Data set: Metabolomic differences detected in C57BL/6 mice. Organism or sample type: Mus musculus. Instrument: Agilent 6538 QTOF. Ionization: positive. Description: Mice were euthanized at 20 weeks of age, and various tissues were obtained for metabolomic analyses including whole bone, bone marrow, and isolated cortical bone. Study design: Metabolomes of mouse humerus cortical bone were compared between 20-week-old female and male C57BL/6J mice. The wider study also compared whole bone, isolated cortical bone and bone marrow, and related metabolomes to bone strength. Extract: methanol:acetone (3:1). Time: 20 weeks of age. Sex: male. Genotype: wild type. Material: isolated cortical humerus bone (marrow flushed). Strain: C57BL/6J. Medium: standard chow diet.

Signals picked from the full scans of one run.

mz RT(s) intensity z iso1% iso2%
103.952 11 8.9e4 - - -
105.951 11 3.9e4 1 4 -
100.109 11 3.1e4 - - -
226.948 11 3.1e4 - - -
124.082 14 5.6e4 - - -
103.127 14 2.1e4 - - -
158.959 15 2.1e4 - - -
294.932 17 1.3e4 1 10 -
150.123 18 1.8e4 - - -
122.095 19 1.5e5 - - -
136.110 22 3.7e4 - - -
123.088 26 8.8e4 - - -
736.529 48 1.0e4 1 52 13
659.281 52 1.2e4 1 39 -
609.355 55 2.6e4 1 40 -
368.417 55 1.4e4 - - -
332.325 55 1.4e4 - - -
581.354 60 3.4e6 1 32 6
537.333 60 2.1e6 1 29 6
648.459 60 1.6e6 1 38 -
560.407 60 1.3e6 1 34 7
493.306 60 1.1e6 1 27 5
576.401 60 8.2e5 1 34 7
372.238 60 7.8e5 1 28 4
460.262 60 7.4e5 1 27 5
605.438 60 6.7e5 1 22 -
516.380 60 5.6e5 1 37 -
532.379 60 3.9e5 1 36 7
639.395 60 3.7e5 1 35 -
358.222 60 2.5e5 1 28 -
595.374 60 2.5e5 1 33 -
449.279 60 2.1e5 1 27 5
130.155 60 2.0e5 1 6 -
662.473 60 1.6e5 - - -
472.353 60 1.6e5 1 39 9
618.446 60 1.3e5 - - -
551.346 60 1.3e5 1 34 -
324.241 60 1.2e5 1 24 -
604.540 60 1.1e5 1 33 -
400.334 60 8.2e4 - - -
531.264 60 7.7e4 - - -
590.420 60 7.7e4 1 46 -
230.245 60 6.5e4 - - -
507.324 60 5.7e4 1 27 -
344.209 60 5.5e4 1 30 -
531.376 60 4.7e4 - - -
559.378 60 4.5e4 - - -
540.442 60 4.0e4 1 36 -
556.437 60 3.7e4 1 39 15
399.242 60 3.6e4 - - -
598.484 60 3.5e4 - - -
281.133 60 3.4e4 1 18 -
553.308 60 3.4e4 - - -
515.353 60 3.4e4 - - -
546.392 60 3.3e4 - - -
268.205 60 3.2e4 - - -
426.351 60 3.2e4 - - -
487.353 60 3.1e4 - - -
135.077 60 3.1e4 - - -
570.446 60 3.1e4 1 35 -
445.307 60 3.0e4 - - -
642.503 60 2.9e4 1 40 -
478.313 60 2.9e4 1 42 -
468.386 60 2.7e4 1 28 -
428.328 60 2.6e4 - - -
340.349 60 2.6e4 - - -
526.426 60 2.6e4 - - -
103.952 60 2.4e4 - - -
296.205 60 2.2e4 - - -
214.248 60 2.1e4 - - -
612.493 60 2.0e4 - - -
471.326 60 2.0e4 - - -
258.275 60 1.9e4 - - -
653.410 60 1.9e4 - - -
424.357 60 1.8e4 - - -
585.470 60 1.7e4 - - -
482.398 60 1.5e4 - - -
200.231 60 1.5e4 - - -
452.387 60 1.4e4 - - -
443.327 60 1.4e4 - - -
459.323 60 1.4e4 - - -
528.398 60 1.4e4 - - -
105.951 60 1.4e4 - - -
609.390 60 1.3e4 - - -
502.369 60 1.2e4 - - -
599.335 60 1.2e4 - - -
548.378 60 1.1e4 - - -
447.283 60 1.1e4 - - -
625.385 61 4.0e6 1 33 7
620.428 61 1.3e6 1 35 8
245.133 61 1.1e6 1 11 1
851.389 61 6.8e5 1 53 15
415.208 61 5.9e5 1 27 5
119.082 61 1.7e5 1 10 3
641.358 61 1.3e5 1 34 15
634.445 61 1.1e5 1 40 10
124.082 61 9.7e4 1 9 -
676.493 61 9.5e4 1 52 -
632.467 61 5.9e4 - - -
405.255 61 4.7e4 1 26 -
